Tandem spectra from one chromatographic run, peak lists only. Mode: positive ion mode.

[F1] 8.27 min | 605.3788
537.395 ... 999 / 538.398 ... 353 / 539.407 ... 143 / 603.421 ... 53 / 603.441 ... 51 / 603.408 ... 35 / 353.281 ... 30

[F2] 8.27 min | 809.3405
226.952 ... 999 / 537.398 ... 513 / 265.964 ... 509 / 538.405 ... 490 / 806.574 ... 344 / 158.963 ... 311 / 430.909 ... 308 / 807.568 ... 272 / 293.135 ... 221 / 252.870 ... 211 / 362.937 ... 211 / 540.887 ... 204 / 805.937 ... 204 / 247.897 ... 191 / 806.701 ... 178 / 749.004 ... 169 / 147.123 ... 165 / 333.170 ... 165 / 590.906 ... 165 / 232.069 ... 162 / 294.128 ... 162 / 340.402 ... 162 / 304.982 ... 159 / 554.957 ... 159 / 184.891 ... 156 / 365.163 ... 156 / 390.165 ... 152 / 772.566 ... 152

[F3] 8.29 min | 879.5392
365.137 ... 999 / 537.396 ... 352 / 366.141 ... 307 / 226.951 ... 260 / 158.965 ... 120 / 814.562 ... 94 / 538.405 ... 84 / 815.072 ... 80 / 129.985 ... 70 / 876.608 ... 59 / 362.943 ... 57 / 537.461 ... 52 / 203.058 ... 50 / 539.391 ... 48 / 331.205 ... 48 / 90.939 ... 47 / 548.423 ... 47 / 598.403 ... 47 / 231.162 ... 46 / 819.779 ... 46 / 124.944 ... 45 / 265.966 ... 44 / 365.007 ... 44 / 783.547 ... 44 / 845.569 ... 44 / 197.077 ... 43 / 245.256 ... 42 / 291.202 ... 42

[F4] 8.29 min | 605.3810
537.395 ... 999 / 538.401 ... 333 / 265.968 ... 146 / 539.399 ... 131 / 550.707 ... 56 / 240.971 ... 53 / 602.934 ... 52 / 372.226 ... 49 / 213.050 ... 48 / 317.193 ... 47 / 365.125 ... 44 / 369.217 ... 44 / 383.906 ... 44 / 173.133 ... 43 / 370.755 ... 43 / 537.198 ... 43 / 288.957 ... 42 / 603.407 ... 42 / 405.949 ... 41 / 200.967 ... 40 / 205.129 ... 40 / 234.152 ... 39 / 434.897 ... 39 / 226.948 ... 38 / 171.099 ... 37 / 316.192 ... 37 / 480.964 ... 37 / 481.981 ... 37

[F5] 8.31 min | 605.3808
537.397 ... 999 / 538.395 ... 542 / 265.959 ... 167 / 537.459 ... 164 / 226.956 ... 115 / 539.395 ... 99 / 538.487 ... 75 / 473.675 ... 68 / 537.267 ... 67 / 533.885 ... 61 / 570.332 ... 61 / 111.996 ... 58 / 310.321 ... 58 / 538.125 ... 58 / 333.776 ... 56 / 553.857 ... 56 / 189.056 ... 55 / 536.456 ... 55 / 158.967 ... 54 / 383.454 ... 54 / 231.071 ... 53 / 525.602 ... 53 / 121.105 ... 51 / 303.078 ... 50 / 540.403 ... 50 / 312.884 ... 49 / 529.099 ... 49 / 129.982 ... 48

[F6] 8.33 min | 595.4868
595.490 ... 999 / 226.953 ... 328 / 537.377 ... 277 / 236.996 ... 125 / 427.325 ... 122 / 193.124 ... 120 / 569.540 ... 118 / 158.972 ... 113 / 570.057 ... 111 / 593.402 ... 111 / 592.431 ... 102 / 259.043 ... 97 / 284.274 ... 97 / 399.187 ... 97 / 454.418 ... 97 / 205.163 ... 95 / 529.506 ... 95 / 251.135 ... 90 / 234.173 ... 88 / 342.283 ... 88 / 351.083 ... 88 / 395.003 ... 88 / 450.425 ... 83 / 313.207 ... 81 / 588.819 ... 78 / 266.959 ... 76 / 320.876 ... 76 / 326.241 ... 76

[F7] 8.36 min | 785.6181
785.616 ... 999 / 782.567 ... 446 / 498.916 ... 330 / 537.401 ... 327 / 226.952 ... 246 / 471.324 ... 230 / 319.005 ... 227 / 758.262 ... 227 / 720.594 ... 223 / 309.985 ... 219 / 236.981 ... 215 / 223.761 ... 207 / 174.957 ... 200 / 185.178 ... 200 / 782.035 ... 200 / 741.616 ... 196 / 782.683 ... 196 / 214.958 ... 192 / 266.300 ... 192 / 784.010 ... 192 / 720.674 ... 184 / 765.187 ... 184 / 362.930 ... 181 / 405.097 ... 181 / 577.340 ... 181 / 261.992 ... 177 / 135.001 ... 173 / 709.132 ... 173

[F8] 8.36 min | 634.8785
226.952 ... 999 / 158.965 ... 399 / 184.894 ... 266 / 609.407 ... 169 / 319.181 ... 160 / 321.264 ... 144 / 161.020 ... 141 / 329.189 ... 141 / 239.956 ... 136 / 217.913 ... 133 / 148.111 ... 130 / 362.940 ... 130 / 365.135 ... 130 / 216.922 ... 125 / 276.983 ... 122 / 226.868 ... 119 / 229.074 ... 116 / 227.953 ... 113 / 90.975 ... 108 / 99.046 ... 108 / 294.943 ... 108 / 347.230 ... 105 / 365.224 ... 105 / 632.457 ... 105 / 292.187 ... 102 / 298.863 ... 102 / 430.921 ... 102 / 175.033 ... 100

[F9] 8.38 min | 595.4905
595.490 ... 999 / 217.077 ... 185 / 184.890 ... 173 / 170.971 ... 141 / 158.962 ... 132 / 391.927 ... 122 / 481.200 ... 119 / 244.024 ... 105 / 340.343 ... 102 / 90.987 ... 100 / 263.085 ... 100 / 274.168 ... 100 / 538.398 ... 100 / 225.161 ... 97 / 236.997 ... 97 / 320.898 ... 97 / 348.053 ... 97 / 592.449 ... 97 / 102.093 ... 95 / 325.208 ... 95 / 559.266 ... 95 / 570.043 ... 95 / 400.161 ... 90 / 320.866 ... 88 / 420.664 ... 88 / 253.872 ... 85 / 265.963 ... 85 / 438.341 ... 83

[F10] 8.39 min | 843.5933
843.593 ... 999 / 265.964 ... 607 / 841.672 ... 433 / 216.925 ... 334 / 226.947 ... 293 / 770.853 ... 244 / 362.925 ... 239 / 269.963 ... 227 / 815.081 ... 223 / 818.248 ... 223 / 296.869 ... 215 / 667.775 ... 215 / 353.053 ... 198 / 667.004 ... 198 / 688.543 ... 198 / 840.124 ... 198 / 158.034 ... 194 / 363.922 ... 194 / 488.859 ... 194 / 806.556 ... 194 / 841.607 ... 194 / 228.966 ... 190 / 498.898 ... 190 / 266.976 ... 182 / 515.923 ... 182 / 634.913 ... 182 / 730.928 ... 182 / 813.733 ... 182

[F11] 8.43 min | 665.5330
665.531 ... 999 / 226.953 ... 367 / 356.213 ... 124 / 283.260 ... 116 / 291.168 ... 111 / 297.273 ... 107 / 662.783 ... 105 / 402.946 ... 103 / 663.345 ... 103 / 217.074 ... 101 / 284.271 ... 101 / 296.335 ... 101 / 300.286 ... 101 / 662.440 ... 101 / 191.214 ... 97 / 295.165 ... 95 / 535.273 ... 95 / 663.456 ... 95 / 396.284 ... 93 / 534.413 ... 93 / 616.924 ... 89 / 384.221 ... 87 / 129.984 ... 85 / 158.955 ... 85 / 495.289 ... 85 / 496.263 ... 85 / 635.771 ... 85 / 653.524 ... 85

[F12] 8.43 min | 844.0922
844.088 ... 999 / 226.950 ... 283 / 401.933 ... 230 / 840.582 ... 227 / 362.918 ... 214 / 265.960 ... 204 / 841.558 ... 194 / 819.527 ... 184 / 842.556 ... 179 / 185.139 ... 174 / 234.130 ... 169 / 841.474 ... 166 / 537.387 ... 159 / 440.980 ... 154 / 835.589 ... 154 / 266.965 ... 151 / 294.948 ... 146 / 704.894 ... 144 / 401.965 ... 139 / 607.894 ... 131 / 283.149 ... 129 / 787.173 ... 124 / 840.645 ... 124 / 189.056 ... 121 / 841.619 ... 121 / 291.847 ... 119 / 842.318 ... 119 / 227.966 ... 116

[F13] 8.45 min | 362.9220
158.964 ... 999 / 226.954 ... 636 / 243.109 ... 400 / 213.192 ... 292 / 243.139 ... 269 / 322.207 ... 236 / 294.169 ... 198 / 361.147 ... 198 / 361.246 ... 198 / 184.894 ... 193 / 265.153 ... 189 / 209.156 ... 184 / 321.207 ... 179 / 227.968 ... 174 / 345.221 ... 174 / 113.122 ... 170 / 281.893 ... 165 / 211.159 ... 160 / 254.020 ... 160 / 226.900 ... 155 / 304.166 ... 155 / 77.039 ... 146 / 297.712 ... 146 / 305.187 ... 141 / 307.159 ... 137 / 293.218 ... 132 / 142.961 ... 127 / 314.179 ... 127

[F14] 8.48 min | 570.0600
570.059 ... 999 / 226.951 ... 389 / 227.957 ... 210 / 158.959 ... 192 / 265.995 ... 148 / 215.066 ... 127 / 129.989 ... 118 / 161.025 ... 118 / 279.195 ... 107 / 313.271 ... 105 / 232.906 ... 103 / 135.887 ... 101 / 216.919 ... 101 / 492.299 ... 101 / 405.265 ... 94 / 568.345 ... 94 / 106.085 ... 92 / 376.084 ... 89 / 162.996 ... 87 / 287.209 ... 85 / 566.488 ... 85 / 259.120 ... 83 / 158.980 ... 80 / 413.359 ... 80 / 229.966 ... 76 / 301.215 ... 76

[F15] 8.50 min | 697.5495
697.555 ... 999 / 226.953 ... 747 / 695.552 ... 352 / 695.512 ... 297 / 362.918 ... 273 / 265.966 ... 181 / 695.454 ... 176 / 344.763 ... 168 / 377.303 ... 155 / 640.440 ... 147 / 311.293 ... 145 / 337.108 ... 139 / 506.311 ... 139 / 551.369 ... 139 / 228.978 ... 137 / 359.188 ... 134 / 408.272 ... 129 / 493.154 ... 129 / 695.898 ... 129 / 298.131 ... 126 / 341.011 ... 126 / 430.918 ... 126 / 679.409 ... 126 / 158.963 ... 121 / 355.178 ... 121 / 632.359 ... 121 / 562.128 ... 118 / 193.188 ... 113

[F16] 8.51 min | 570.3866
570.390 ... 999 / 226.953 ... 230 / 158.961 ... 222 / 197.975 ... 83 / 362.923 ... 73 / 211.130 ... 71 / 226.990 ... 63 / 537.774 ... 63 / 200.953 ... 61 / 265.949 ... 59 / 143.013 ... 56 / 227.953 ... 54 / 504.291 ... 53 / 162.973 ... 52 / 301.214 ... 50 / 516.428 ... 50 / 198.976 ... 47 / 262.211 ... 47 / 234.974 ... 46 / 320.908 ... 46 / 389.250 ... 46 / 568.268 ... 45

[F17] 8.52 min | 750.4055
709.377 ... 999 / 710.381 ... 433 / 226.949 ... 293 / 711.380 ... 230 / 712.379 ... 213 / 430.923 ... 164 / 158.957 ... 158 / 440.959 ... 147 / 747.562 ... 132 / 129.993 ... 115 / 512.991 ... 109 / 746.475 ... 107 / 747.056 ... 107 / 435.383 ... 103 / 685.561 ... 103 / 747.980 ... 103 / 350.208 ... 102 / 645.048 ... 102 / 746.579 ... 102 / 299.200 ... 98 / 346.963 ... 98 / 399.294 ... 98 / 615.068 ... 96 / 686.436 ... 96 / 638.409 ... 94 / 735.002 ... 94 / 477.225 ... 92 / 177.175 ... 90

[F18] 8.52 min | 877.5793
843.589 ... 999 / 226.949 ... 871 / 362.920 ... 596 / 401.938 ... 525 / 469.921 ... 512 / 844.087 ... 439 / 365.138 ... 333 / 845.102 ... 304 / 844.603 ... 285 / 430.899 ... 266 / 875.656 ... 250 / 605.902 ... 240 / 566.878 ... 230 / 158.965 ... 224 / 265.964 ... 215 / 197.976 ... 166 / 623.450 ... 166 / 537.909 ... 163 / 214.163 ... 160 / 363.944 ... 160 / 858.504 ... 160 / 575.470 ... 157 / 649.930 ... 157 / 673.889 ... 154 / 107.031 ... 150 / 607.816 ... 147 / 134.000 ... 144 / 233.115 ... 144

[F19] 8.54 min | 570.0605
570.058 ... 999 / 226.951 ... 445 / 158.967 ... 321 / 362.920 ... 155 / 159.964 ... 120 / 205.120 ... 115 / 330.742 ... 115 / 491.972 ... 115 / 226.742 ... 101 / 435.232 ... 99 / 265.971 ... 94 / 295.087 ... 94 / 209.081 ... 92 / 129.993 ... 90 / 396.850 ... 88 / 391.934 ... 86 / 230.929 ... 84 / 177.014 ... 80 / 222.973 ... 78 / 231.001 ... 78 / 364.916 ... 78 / 430.933 ... 76

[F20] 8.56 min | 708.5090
495.264 ... 999 / 607.389 ... 817 / 439.202 ... 664 / 383.143 ... 605 / 663.455 ... 533 / 551.327 ... 409 / 664.454 ... 309 / 496.276 ... 290 / 384.147 ... 269 / 608.397 ... 267 / 705.560 ... 193 / 706.161 ... 174 / 495.324 ... 169 / 251.043 ... 167 / 129.989 ... 163 / 705.490 ... 150 / 706.555 ... 150 / 496.345 ... 144 / 440.201 ... 140 / 706.474 ... 140 / 687.135 ... 135 / 609.385 ... 133 / 291.881 ... 129 / 327.075 ... 129 / 507.829 ... 127 / 553.349 ... 127 / 275.093 ... 125 / 552.324 ... 125

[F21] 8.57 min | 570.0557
570.060 ... 999 / 226.951 ... 343 / 265.967 ... 173 / 129.987 ... 119 / 158.965 ... 110 / 282.276 ... 86 / 532.411 ... 83 / 173.007 ... 81 / 366.060 ... 80 / 531.828 ... 80 / 451.797 ... 78 / 564.185 ... 77 / 158.995 ... 74 / 90.981 ... 71 / 283.263 ... 71 / 362.985 ... 71 / 363.933 ... 71 / 567.354 ... 69 / 217.083 ... 66 / 549.205 ... 66 / 197.973 ... 62 / 376.894 ... 62 / 562.443 ... 62

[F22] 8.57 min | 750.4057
709.372 ... 999 / 685.431 ... 359 / 711.375 ... 352 / 710.384 ... 337 / 695.333 ... 260 / 693.349 ... 246 / 686.439 ... 226 / 712.375 ... 157 / 226.944 ... 151 / 709.471 ... 140 / 710.458 ... 108 / 696.374 ... 107 / 631.405 ... 98 / 362.927 ... 95 / 521.243 ... 95 / 237.116 ... 89 / 417.122 ... 87 / 235.130 ... 84 / 331.147 ... 84 / 470.400 ... 84 / 502.435 ... 84 / 671.421 ... 84 / 472.887 ... 81 / 632.434 ... 79 / 315.082 ... 78 / 192.150 ... 76 / 215.142 ... 76 / 219.096 ... 75

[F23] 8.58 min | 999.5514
337.105 ... 999 / 685.430 ... 282 / 338.108 ... 159 / 226.951 ... 156 / 158.959 ... 123 / 337.193 ... 110 / 821.663 ... 110 / 335.188 ... 98 / 430.905 ... 91 / 575.467 ... 90 / 686.484 ... 90 / 863.470 ... 87 / 685.535 ... 80 / 842.501 ... 80 / 311.920 ... 78 / 334.164 ... 78 / 218.924 ... 75 / 692.534 ... 75 / 202.085 ... 74 / 227.167 ... 72 / 259.145 ... 72 / 605.465 ... 72 / 283.996 ... 71 / 300.894 ... 71 / 337.169 ... 71 / 503.149 ... 71 / 843.604 ... 71 / 969.159 ... 71

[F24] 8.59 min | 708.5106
495.266 ... 999 / 551.327 ... 694 / 439.201 ... 445 / 383.141 ... 342 / 496.271 ... 324 / 608.388 ... 297 / 607.394 ... 291 / 664.449 ... 263 / 440.209 ... 203 / 663.456 ... 193 / 553.335 ... 144 / 384.144 ... 143 / 552.327 ... 130 / 497.271 ... 120 / 705.816 ... 117 / 251.053 ... 115 / 705.485 ... 99 / 706.504 ... 98 / 158.962 ... 83 / 327.076 ... 81 / 441.219 ... 81 / 318.146 ... 72 / 365.141 ... 71 / 705.569 ... 70 / 654.562 ... 69 / 691.541 ... 67 / 626.767 ... 64 / 666.466 ... 64

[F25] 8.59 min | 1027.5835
365.135 ... 999 / 366.139 ... 202 / 226.953 ... 168 / 685.434 ... 116 / 430.911 ... 67 / 367.129 ... 63 / 686.442 ... 60 / 367.188 ... 53 / 265.962 ... 43 / 687.440 ... 43 / 243.098 ... 42 / 681.517 ... 39 / 44.976 ... 38 / 216.919 ... 38 / 235.200 ... 38 / 765.605 ... 38 / 175.952 ... 37 / 280.013 ... 37 / 306.313 ... 37 / 402.236 ... 36 / 559.905 ... 35 / 242.096 ... 34 / 716.995 ... 34 / 950.689 ... 34 / 200.957 ... 32 / 239.970 ... 32 / 156.985 ... 31 / 367.069 ... 31

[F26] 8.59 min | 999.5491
337.104 ... 999 / 685.433 ... 362 / 226.952 ... 298 / 338.113 ... 244 / 335.182 ... 152 / 339.115 ... 149 / 265.971 ... 141 / 686.448 ... 141 / 335.216 ... 138 / 339.284 ... 118 / 337.187 ... 107 / 997.686 ... 106 / 491.002 ... 98 / 121.102 ... 85 / 343.151 ... 84 / 223.026 ... 81 / 120.085 ... 78 / 355.928 ... 78 / 392.056 ... 78 / 864.816 ... 78 / 997.630 ... 78 / 334.195 ... 76 / 522.833 ... 76 / 624.825 ... 76 / 995.157 ... 76 / 323.220 ... 75 / 607.267 ... 75 / 227.056 ... 73

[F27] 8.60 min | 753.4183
685.436 ... 999 / 711.380 ... 585 / 686.435 ... 503 / 710.378 ... 496 / 709.377 ... 449 / 712.376 ... 297 / 694.359 ... 152 / 487.188 ... 133 / 693.353 ... 130 / 387.213 ... 125 / 129.985 ... 113 / 333.162 ... 113 / 696.368 ... 108 / 431.114 ... 105 / 226.950 ... 101 / 216.916 ... 100 / 687.441 ... 98 / 489.172 ... 97 / 417.228 ... 89 / 413.277 ... 86 / 520.286 ... 86 / 715.776 ... 84 / 332.147 ... 82 / 158.963 ... 81 / 709.483 ... 81 / 715.532 ... 79 / 227.962 ... 78 / 610.314 ... 78

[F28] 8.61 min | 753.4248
685.434 ... 999 / 709.375 ... 754 / 711.374 ... 521 / 710.390 ... 460 / 686.431 ... 451 / 226.952 ... 256 / 694.345 ... 254 / 693.345 ... 168 / 687.442 ... 163 / 331.146 ... 159 / 695.377 ... 152 / 696.353 ... 149 / 362.927 ... 130 / 487.179 ... 126 / 216.925 ... 121 / 693.364 ... 121 / 695.341 ... 110 / 712.381 ... 107 / 315.051 ... 104 / 653.325 ... 102 / 750.508 ... 99 / 489.208 ... 94 / 682.478 ... 93 / 253.096 ... 86 / 315.139 ... 86 / 547.380 ... 83 / 173.133 ... 82 / 314.056 ... 79

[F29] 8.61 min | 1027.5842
365.137 ... 999 / 366.141 ... 217 / 226.950 ... 168 / 685.433 ... 113 / 686.439 ... 65 / 362.923 ... 55 / 362.251 ... 43 / 265.957 ... 40 / 687.441 ... 36 / 367.143 ... 35 / 320.093 ... 34 / 276.299 ... 32 / 328.962 ... 32 / 311.921 ... 30

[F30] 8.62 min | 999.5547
337.106 ... 999 / 338.107 ... 479 / 685.441 ... 340 / 335.185 ... 251 / 226.955 ... 223 / 686.435 ... 185 / 265.961 ... 166 / 337.154 ... 138 / 863.624 ... 132 / 337.200 ... 118 / 339.107 ... 115 / 702.892 ... 104 / 863.455 ... 90 / 270.032 ... 82 / 333.213 ... 82 / 846.113 ... 82 / 966.926 ... 82 / 224.764 ... 81 / 233.979 ... 81 / 335.218 ... 78 / 544.444 ... 78 / 572.452 ... 77 / 402.957 ... 75 / 391.970 ... 74 / 713.462 ... 74 / 556.809 ... 71 / 123.049 ... 70 / 268.948 ... 70

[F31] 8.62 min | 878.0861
844.097 ... 999 / 843.593 ... 634 / 217.105 ... 418 / 844.598 ... 383 / 265.964 ... 291 / 469.922 ... 244 / 226.956 ... 208 / 845.099 ... 174 / 876.143 ... 163 / 430.921 ... 161 / 844.684 ... 153 / 215.125 ... 149 / 469.991 ... 135 / 846.157 ... 123 / 842.883 ... 115 / 213.134 ... 111 / 218.100 ... 111 / 255.935 ... 111 / 362.931 ... 111 / 438.191 ... 111 / 158.066 ... 109 / 214.964 ... 109 / 844.227 ... 109 / 875.874 ... 109 / 537.905 ... 107 / 53.893 ... 105 / 490.311 ... 105 / 285.113 ... 103

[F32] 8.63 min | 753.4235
685.434 ... 999 / 709.381 ... 733 / 711.377 ... 534 / 686.435 ... 528 / 710.385 ... 419 / 712.387 ... 233 / 687.446 ... 192 / 631.439 ... 177 / 693.356 ... 160 / 694.329 ... 154 / 158.961 ... 143 / 694.364 ... 132 / 226.954 ... 129 / 332.161 ... 125 / 751.602 ... 99 / 434.369 ... 90 / 387.198 ... 89 / 510.298 ... 87 / 335.063 ... 86 / 353.074 ... 84 / 144.056 ... 83 / 195.033 ... 83 / 197.971 ... 83 / 278.146 ... 83 / 490.183 ... 83 / 695.356 ... 83 / 713.384 ... 83 / 157.100 ... 81

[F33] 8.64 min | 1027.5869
365.137 ... 999 / 366.138 ... 300 / 685.432 ... 159 / 226.950 ... 83 / 430.918 ... 67 / 687.449 ... 56 / 158.964 ... 54 / 234.977 ... 37 / 366.208 ... 37 / 1025.740 ... 36 / 268.322 ... 36 / 631.482 ... 35 / 174.949 ... 34 / 265.963 ... 34 / 362.239 ... 34 / 801.600 ... 34 / 937.396 ... 32 / 186.096 ... 32 / 366.085 ... 32 / 197.988 ... 31 / 561.129 ... 31 / 420.872 ... 30 / 844.610 ... 30

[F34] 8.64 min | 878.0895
843.594 ... 999 / 844.095 ... 967 / 844.599 ... 631 / 217.112 ... 393 / 226.954 ... 362 / 469.924 ... 298 / 265.961 ... 230 / 845.596 ... 210 / 401.940 ... 208 / 605.882 ... 192 / 845.104 ... 192 / 876.137 ... 172 / 537.912 ... 165 / 875.666 ... 156 / 622.960 ... 151 / 272.193 ... 136 / 362.921 ... 133 / 846.526 ... 124 / 158.964 ... 120 / 843.385 ... 118 / 212.163 ... 115 / 534.855 ... 115 / 229.132 ... 111 / 844.672 ... 111 / 860.722 ... 111 / 212.114 ... 108 / 404.907 ... 108 / 498.905 ... 108

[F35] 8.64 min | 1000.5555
337.104 ... 999 / 685.441 ... 352 / 338.105 ... 220 / 226.950 ... 155 / 686.443 ... 154 / 430.906 ... 151 / 265.962 ... 121 / 703.430 ... 107 / 998.717 ... 93 / 685.527 ... 91 / 339.109 ... 86 / 336.207 ... 84 / 335.194 ... 80 / 864.144 ... 76 / 336.109 ... 74 / 158.961 ... 71 / 216.925 ... 67 / 151.119 ... 66 / 361.207 ... 66 / 567.895 ... 66 / 147.079 ... 65 / 284.912 ... 65 / 335.868 ... 65 / 488.806 ... 65 / 514.330 ... 65 / 90.975 ... 63 / 605.329 ... 63 / 643.847 ... 63

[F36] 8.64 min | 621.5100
621.512 ... 999 / 226.954 ... 208 / 619.407 ... 156 / 619.813 ... 148 / 495.312 ... 138 / 337.349 ... 135 / 619.454 ... 130 / 619.533 ... 125 / 377.261 ... 115 / 560.305 ... 113 / 217.079 ... 110 / 550.894 ... 110 / 573.881 ... 110 / 274.155 ... 108 / 236.917 ... 105 / 349.189 ... 105 / 573.524 ... 105 / 529.589 ... 98 / 567.250 ... 98 / 215.072 ... 95 / 606.631 ... 93 / 560.075 ... 90 / 590.423 ... 90 / 618.477 ... 88 / 350.923 ... 80 / 158.963 ... 78 / 471.376 ... 78 / 515.169 ... 78

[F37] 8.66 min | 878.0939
844.093 ... 999 / 843.597 ... 987 / 844.593 ... 571 / 876.144 ... 402 / 469.921 ... 367 / 226.951 ... 339 / 605.887 ... 337 / 362.928 ... 269 / 875.633 ... 257 / 227.957 ... 255 / 401.934 ... 227 / 129.985 ... 220 / 158.961 ... 206 / 265.961 ... 204 / 217.108 ... 187 / 430.911 ... 175 / 845.083 ... 175 / 336.923 ... 173 / 777.541 ... 147 / 394.031 ... 145 / 551.403 ... 143 / 844.179 ... 138 / 470.928 ... 131 / 770.847 ... 131 / 874.601 ... 131 / 463.200 ... 129 / 875.580 ... 126 / 365.131 ... 124

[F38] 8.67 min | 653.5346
653.530 ... 999 / 226.949 ... 219 / 158.962 ... 183 / 628.100 ... 167 / 265.966 ... 115 / 279.238 ... 108 / 337.105 ... 98 / 650.482 ... 95 / 628.432 ... 91 / 651.774 ... 91 / 628.770 ... 89 / 273.220 ... 81 / 616.934 ... 81 / 651.920 ... 81 / 211.090 ... 80 / 243.180 ... 76 / 374.258 ... 76 / 651.503 ... 76 / 353.049 ... 75 / 362.929 ... 75 / 591.123 ... 75 / 177.049 ... 73 / 616.445 ... 73 / 650.986 ... 73 / 625.762 ... 72 / 633.771 ... 72 / 651.963 ... 72 / 134.998 ... 69

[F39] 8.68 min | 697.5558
697.559 ... 999 / 226.951 ... 371 / 158.967 ... 304 / 694.463 ... 221 / 367.137 ... 191 / 167.124 ... 163 / 339.049 ... 158 / 680.095 ... 149 / 313.035 ... 144 / 289.887 ... 141 / 311.289 ... 138 / 385.235 ... 138 / 665.581 ... 138 / 676.454 ... 136 / 379.372 ... 133 / 631.482 ... 133 / 210.100 ... 130 / 371.237 ... 130 / 522.674 ... 130 / 695.537 ... 130 / 281.082 ... 125 / 291.885 ... 125 / 331.151 ... 122 / 430.825 ... 122 / 312.293 ... 116 / 429.291 ... 113 / 628.430 ... 113 / 109.063 ... 111

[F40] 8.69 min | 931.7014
931.709 ... 999 / 265.962 ... 347 / 158.965 ... 299 / 583.414 ... 257 / 226.952 ... 196 / 451.261 ... 190 / 519.945 ... 184 / 430.910 ... 178 / 235.123 ... 169 / 929.689 ... 169 / 283.116 ... 163 / 554.886 ... 160 / 929.594 ... 157 / 480.550 ... 154 / 916.985 ... 154 / 905.568 ... 151 / 501.126 ... 148 / 759.839 ... 142 / 352.806 ... 139 / 632.479 ... 139 / 119.950 ... 136 / 270.983 ... 136 / 437.183 ... 136 / 271.156 ... 133 / 362.924 ... 133 / 418.927 ... 133 / 555.659 ... 133 / 227.974 ... 130

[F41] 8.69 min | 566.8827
226.951 ... 999 / 158.965 ... 674 / 113.093 ... 511 / 90.975 ... 449 / 552.182 ... 403 / 113.913 ... 380 / 310.304 ... 380 / 486.329 ... 364 / 148.951 ... 356 / 128.127 ... 349 / 90.044 ... 341 / 137.016 ... 341 / 227.956 ... 333 / 295.080 ... 325 / 366.144 ... 318 / 387.236 ... 318 / 252.268 ... 310 / 197.978 ... 302 / 125.055 ... 294 / 153.091 ... 294 / 226.996 ... 294 / 159.961 ... 287 / 313.197 ... 271

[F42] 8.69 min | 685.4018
682.562 ... 999 / 129.988 ... 785 / 265.961 ... 724 / 225.146 ... 693 / 251.179 ... 693 / 681.799 ... 652 / 90.979 ... 611 / 600.943 ... 611 / 681.106 ... 591 / 638.555 ... 570 / 222.979 ... 550 / 615.118 ... 550 / 682.414 ... 550 / 683.512 ... 550 / 145.111 ... 540 / 281.035 ... 540 / 573.328 ... 540 / 409.764 ... 530 / 681.470 ... 530 / 682.377 ... 530 / 683.132 ... 530 / 249.923 ... 520 / 681.973 ... 520 / 414.920 ... 509 / 561.345 ... 489 / 570.042 ... 489 / 681.536 ... 489 / 236.984 ... 479

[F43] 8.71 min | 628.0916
625.432 ... 999 / 524.385 ... 500 / 625.930 ... 451 / 626.433 ... 416 / 570.044 ... 409 / 68.079 ... 403 / 347.223 ... 403 / 218.921 ... 375 / 362.921 ... 361 / 570.399 ... 340 / 284.915 ... 333 / 624.454 ... 333 / 102.908 ... 319 / 514.961 ... 312 / 570.081 ... 312 / 265.969 ... 305 / 317.119 ... 305 / 370.954 ... 305 / 545.865 ... 305 / 283.116 ... 298 / 401.929 ... 298 / 486.948 ... 298 / 625.476 ... 298 / 200.959 ... 291 / 226.972 ... 291 / 233.078 ... 291 / 399.398 ... 291 / 508.937 ... 291

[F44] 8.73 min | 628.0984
628.096 ... 999 / 347.216 ... 577 / 226.948 ... 409 / 625.433 ... 233 / 347.275 ... 214 / 564.464 ... 211 / 217.191 ... 185 / 570.043 ... 185 / 625.925 ... 175 / 149.015 ... 172 / 265.963 ... 162 / 624.936 ... 149 / 289.140 ... 146 / 401.925 ... 146 / 158.970 ... 143 / 337.104 ... 143 / 490.165 ... 143 / 570.375 ... 143 / 596.904 ... 143 / 267.772 ... 139 / 295.012 ... 139 / 108.949 ... 136 / 320.872 ... 136 / 311.152 ... 133 / 313.098 ... 133 / 358.958 ... 133 / 625.553 ... 133 / 626.432 ... 133

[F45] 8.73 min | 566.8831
226.953 ... 999 / 158.964 ... 539 / 362.923 ... 315 / 265.969 ... 222 / 564.374 ... 145 / 430.924 ... 141 / 564.714 ... 141 / 533.380 ... 128 / 309.327 ... 126 / 506.222 ... 126 / 545.873 ... 115 / 501.375 ... 113 / 179.808 ... 111 / 294.939 ... 111 / 47.042 ... 107 / 102.874 ... 104 / 295.056 ... 100 / 530.664 ... 100 / 531.076 ... 100 / 563.392 ... 98 / 90.973 ... 96 / 431.073 ... 94 / 483.178 ... 94 / 228.951 ... 89 / 503.350 ... 89 / 230.917 ... 87

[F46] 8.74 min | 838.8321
226.951 ... 999 / 430.915 ... 985 / 566.885 ... 390 / 362.925 ... 334 / 158.963 ... 222 / 498.907 ... 204 / 265.984 ... 177 / 362.970 ... 155 / 352.885 ... 147 / 401.931 ... 137 / 813.652 ... 118 / 105.874 ... 116 / 741.892 ... 112 / 363.940 ... 110 / 228.954 ... 108 / 242.935 ... 108 / 366.981 ... 108 / 799.810 ... 108 / 835.883 ... 108 / 231.201 ... 106 / 452.381 ... 106 / 294.941 ... 104 / 310.048 ... 104 / 214.149 ... 100 / 815.537 ... 98 / 391.922 ... 96 / 227.954 ... 94 / 634.866 ... 94

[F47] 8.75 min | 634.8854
226.952 ... 999 / 430.914 ... 326 / 362.930 ... 233 / 294.933 ... 218 / 158.964 ... 211 / 564.465 ... 203 / 632.490 ... 158 / 347.211 ... 152 / 347.235 ... 139 / 631.482 ... 136 / 517.029 ... 117 / 90.981 ... 108 / 265.961 ... 108 / 231.161 ... 103 / 632.458 ... 103 / 233.073 ... 97 / 359.885 ... 95 / 430.796 ... 95 / 291.895 ... 90 / 330.261 ... 90 / 228.956 ... 88 / 365.145 ... 88 / 267.850 ... 84 / 296.879 ... 84 / 402.950 ... 82 / 550.375 ... 82 / 570.080 ... 82 / 570.745 ... 82

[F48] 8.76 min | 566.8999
226.951 ... 999 / 158.963 ... 962 / 447.279 ... 349 / 158.987 ... 312 / 139.079 ... 291 / 203.841 ... 291 / 409.281 ... 280 / 156.104 ... 259 / 271.140 ... 254 / 327.218 ... 248 / 213.114 ... 238 / 390.266 ... 227 / 168.110 ... 222 / 364.118 ... 222 / 510.269 ... 222 / 228.951 ... 217 / 565.333 ... 217 / 90.975 ... 211 / 149.107 ... 211 / 310.321 ... 196 / 327.334 ... 196 / 564.473 ... 196

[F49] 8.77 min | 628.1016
628.097 ... 999 / 563.448 ... 278 / 311.296 ... 181 / 158.960 ... 171 / 563.519 ... 161 / 226.953 ... 140 / 347.215 ... 138 / 90.975 ... 135 / 256.957 ... 133 / 387.792 ... 133 / 610.064 ... 133 / 268.961 ... 127 / 225.175 ... 125 / 477.299 ... 125 / 538.185 ... 125 / 605.079 ... 122 / 571.054 ... 120 / 608.405 ... 120 / 243.937 ... 117 / 356.953 ... 117 / 403.225 ... 112 / 554.385 ... 112 / 624.615 ... 112 / 218.915 ... 110 / 451.265 ... 107 / 517.346 ... 107 / 570.057 ... 107 / 292.963 ... 105

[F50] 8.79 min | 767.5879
226.954 ... 999 / 767.599 ... 490 / 158.965 ... 229 / 766.040 ... 166 / 93.018 ... 161 / 292.929 ... 158 / 223.130 ... 155 / 432.908 ... 144 / 178.175 ... 142 / 184.888 ... 142 / 421.973 ... 139 / 446.114 ... 139 / 765.165 ... 139 / 129.986 ... 136 / 250.952 ... 136 / 265.957 ... 136 / 339.251 ... 131 / 631.556 ... 131 / 696.417 ... 131 / 430.892 ... 128 / 481.234 ... 128 / 731.051 ... 128 / 292.847 ... 125 / 487.172 ... 125 / 744.879 ... 125 / 97.061 ... 122 / 158.992 ... 122 / 694.084 ... 120

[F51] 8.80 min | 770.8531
226.952 ... 999 / 430.913 ... 412 / 362.928 ... 264 / 498.894 ... 219 / 469.943 ... 199 / 768.598 ... 171 / 158.962 ... 169 / 499.883 ... 169 / 265.971 ... 144 / 767.581 ... 140 / 431.916 ... 136 / 567.894 ... 134 / 429.432 ... 126 / 352.179 ... 122 / 363.910 ... 108 / 706.455 ... 108 / 294.936 ... 106 / 364.927 ... 106 / 375.926 ... 104 / 133.088 ... 100 / 598.913 ... 100 / 228.951 ... 95 / 402.950 ... 95 / 227.954 ... 93 / 403.314 ... 93 / 546.827 ... 93 / 589.809 ... 93 / 235.133 ... 89

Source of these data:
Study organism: Homo sapiens
Acquired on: maXis
Preparation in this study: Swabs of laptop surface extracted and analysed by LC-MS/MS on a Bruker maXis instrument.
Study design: Swab samples were collected from a laptop surface and analysed by LC-MS/MS to profile surface chemistry.
Setting: laptop surface
Material: laptop surface swab
Reinjection: yes
Title: laptop v3
